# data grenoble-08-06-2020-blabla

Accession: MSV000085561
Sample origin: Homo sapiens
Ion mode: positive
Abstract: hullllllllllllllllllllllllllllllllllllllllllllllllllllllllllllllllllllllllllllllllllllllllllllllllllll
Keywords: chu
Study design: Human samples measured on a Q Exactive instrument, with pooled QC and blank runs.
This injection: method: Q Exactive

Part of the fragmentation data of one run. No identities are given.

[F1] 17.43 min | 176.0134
176.013	18,
158.003	21,
153.956	9,
148.018	4,
146.961	18,
135.945	8,
128.951	14,
125.961	5,
125.003	100,
106.992	31,
97.008	28,
88.969	5,
78.998	8,
55.935	14

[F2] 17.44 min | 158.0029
153.956	5,
146.961	9,
135.945	5,
128.951	8,
125.003	100,
111.969	4,
106.992	26,
97.008	40,
78.998	13,
72.938	4,
55.935	15

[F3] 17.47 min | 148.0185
148.018	100,
138.034	43,
130.029	55,
120.081	35,
105.070	29,
97.008	100,
66.048	36,
57.972	27

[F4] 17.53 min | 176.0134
176.013	21,
158.003	21,
153.956	7,
146.961	17,
135.945	6,
128.951	13,
125.961	4,
125.003	100,
106.992	31,
97.008	29,
78.998	9,
55.935	12

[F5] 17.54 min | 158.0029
153.956	5,
146.961	9,
128.951	8,
125.003	100,
111.969	5,
106.992	25,
97.008	40,
78.998	11,
55.935	12

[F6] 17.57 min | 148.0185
148.018	97,
138.034	44,
130.029	34,
120.045	35,
120.024	43,
97.008	100,
92.050	41,
81.015	28,
76.907	26,
69.066	34

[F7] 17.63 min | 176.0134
176.013	19,
158.003	18,
153.956	10,
146.961	19,
135.945	7,
130.065	4,
128.951	19,
125.961	4,
125.003	100,
106.992	27,
97.008	30,
90.948	4,
88.969	5,
78.998	8,
55.935	14

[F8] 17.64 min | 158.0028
153.956	5,
146.961	8,
135.945	4,
128.951	7,
125.003	100,
106.992	26,
97.008	39,
78.998	12,
55.935	11

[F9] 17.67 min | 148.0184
138.034	52,
134.139	33,
124.153	34,
120.045	40,
108.132	37,
107.063	31,
97.008	100,
92.050	39

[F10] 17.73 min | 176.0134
176.013	18,
158.003	19,
153.956	10,
146.961	17,
135.945	9,
128.951	13,
125.003	100,
106.992	29,
97.008	29,
88.969	5,
78.998	7,
55.935	13

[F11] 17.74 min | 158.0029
153.956	5,
146.961	8,
135.945	4,
128.951	7,
125.003	100,
111.969	4,
106.992	28,
97.008	40,
78.998	12,
55.935	13

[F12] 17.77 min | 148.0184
148.018	100,
130.029	41,
122.995	34,
120.082	38,
106.015	32,
97.008	71,
92.050	43,
91.979	32,
85.016	31

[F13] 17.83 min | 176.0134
176.013	19,
158.003	19,
153.956	9,
146.961	19,
135.945	7,
128.951	15,
125.961	4,
125.003	100,
106.992	31,
97.008	30,
78.998	8,
72.938	4,
55.935	15

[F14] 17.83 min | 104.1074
104.107	100,
60.082	18,
58.066	18

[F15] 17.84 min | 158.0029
153.956	5,
146.961	9,
135.945	4,
128.951	6,
125.003	100,
111.969	4,
106.992	26,
97.008	39,
78.998	11,
55.935	13

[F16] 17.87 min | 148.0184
148.019	54,
120.044	55,
105.069	46,
97.008	100,
92.050	35,
63.913	34

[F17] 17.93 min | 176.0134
176.013	20,
158.003	20,
153.956	8,
146.961	17,
135.945	7,
130.065	5,
128.951	15,
125.961	5,
125.003	100,
106.992	29,
97.008	29,
78.998	8,
55.935	12

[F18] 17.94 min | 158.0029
153.956	5,
146.961	9,
128.951	7,
125.003	100,
106.992	25,
97.008	38,
78.998	11,
55.935	11

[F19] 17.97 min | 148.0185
148.019	95,
138.034	100,
130.086	76,
130.039	34,
130.029	74,
120.045	52,
102.056	39,
97.008	64,
92.050	83,
77.006	40,
69.066	55
